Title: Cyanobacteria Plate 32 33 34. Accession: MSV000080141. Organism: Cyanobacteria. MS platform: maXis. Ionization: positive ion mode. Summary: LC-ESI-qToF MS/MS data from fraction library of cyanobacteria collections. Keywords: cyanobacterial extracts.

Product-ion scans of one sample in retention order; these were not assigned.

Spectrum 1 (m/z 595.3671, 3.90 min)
| MZ | Abund |
| ----- | ----- |
| 114.1275 | 63 |
| 208.0975 | 58 |
| 225.1200 | 56 |
| 256.1453 | 61 |
| 311.1586 | 59 |
| 325.1311 | 58 |
| 369.2340 | 66 |
| 551.3823 | 148 |
| 593.3875 | 85 |
| 595.3668 | 999 |

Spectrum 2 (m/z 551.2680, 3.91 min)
| MZ | Abund |
| ----- | ----- |
| 134.0943 | 363 |
| 158.1160 | 363 |
| 186.1123 | 870 |
| 187.1154 | 197 |
| 223.1312 | 77 |
| 291.0811 | 82 |
| 347.1963 | 999 |
| 348.2014 | 241 |
| 549.3269 | 71 |
| 551.2657 | 108 |

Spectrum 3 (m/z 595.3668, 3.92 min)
| MZ | Abund |
| ----- | ----- |
| 114.0904 | 73 |
| 114.1273 | 115 |
| 128.0696 | 113 |
| 207.1126 | 64 |
| 208.0944 | 60 |
| 225.1268 | 66 |
| 309.1822 | 57 |
| 551.3841 | 59 |
| 593.3946 | 111 |
| 595.3669 | 999 |

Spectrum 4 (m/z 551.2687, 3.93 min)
| MZ | Abund |
| ----- | ----- |
| 134.0972 | 141 |
| 135.0801 | 61 |
| 158.1169 | 218 |
| 186.1123 | 999 |
| 187.1156 | 262 |
| 213.0649 | 66 |
| 347.1968 | 920 |
| 348.1984 | 233 |
| 367.1680 | 58 |
| 549.3117 | 91 |

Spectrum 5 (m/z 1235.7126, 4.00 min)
| MZ | Abund |
| ----- | ----- |
| 629.3502 | 999 |
| 630.3537 | 355 |
| 631.3603 | 129 |

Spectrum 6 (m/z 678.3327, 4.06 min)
| MZ | Abund |
| ----- | ----- |
| 100.0752 | 165 |
| 128.0699 | 243 |
| 200.1254 | 61 |
| 216.1025 | 118 |
| 228.1213 | 124 |
| 313.1763 | 999 |
| 314.1772 | 245 |
| 315.1830 | 54 |
| 474.2603 | 678 |
| 475.2612 | 201 |

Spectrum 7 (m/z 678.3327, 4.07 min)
| MZ | Abund |
| ----- | ----- |
| 100.0738 | 128 |
| 128.0709 | 462 |
| 228.1237 | 102 |
| 313.1767 | 999 |
| 314.1792 | 124 |
| 474.2610 | 660 |
| 475.2635 | 358 |
| 639.1043 | 91 |
| 676.0848 | 91 |
| 678.3294 | 108 |

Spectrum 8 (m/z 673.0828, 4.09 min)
| MZ | Abund |
| ----- | ----- |
| 352.0378 | 257 |
| 424.0978 | 953 |
| 425.0984 | 233 |
| 426.0950 | 279 |
| 637.1052 | 951 |
| 638.1057 | 318 |
| 639.1026 | 320 |
| 653.0962 | 267 |
| 654.0936 | 185 |
| 673.0825 | 999 |

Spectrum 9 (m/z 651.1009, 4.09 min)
| MZ | Abund |
| ----- | ----- |
| 153.9960 | 252 |
| 172.0065 | 999 |
| 178.0322 | 119 |
| 196.0433 | 628 |
| 197.0468 | 117 |
| 214.0165 | 96 |
| 214.0541 | 573 |
| 284.1512 | 117 |
| 427.0626 | 226 |
| 651.0995 | 672 |

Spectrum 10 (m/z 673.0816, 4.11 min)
| MZ | Abund |
| ----- | ----- |
| 172.0059 | 252 |
| 196.0425 | 170 |
| 424.0951 | 754 |
| 425.0977 | 170 |
| 426.0933 | 242 |
| 637.1047 | 823 |
| 638.1067 | 277 |
| 639.1003 | 295 |
| 653.0974 | 194 |
| 673.0812 | 999 |

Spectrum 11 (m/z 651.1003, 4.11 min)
| MZ | Abund |
| ----- | ----- |
| 107.0844 | 130 |
| 153.9960 | 227 |
| 172.0062 | 999 |
| 196.0430 | 626 |
| 197.0443 | 121 |
| 214.0165 | 144 |
| 214.0531 | 953 |
| 427.0647 | 216 |
| 445.2326 | 151 |
| 651.1006 | 572 |

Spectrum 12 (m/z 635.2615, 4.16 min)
| MZ | Abund |
| ----- | ----- |
| 225.1199 | 90 |
| 327.1913 | 184 |
| 437.2093 | 102 |
| 449.2134 | 119 |
| 450.2087 | 132 |
| 467.2190 | 999 |
| 468.2223 | 400 |
| 469.2277 | 196 |
| 632.3560 | 190 |
| 635.2627 | 168 |
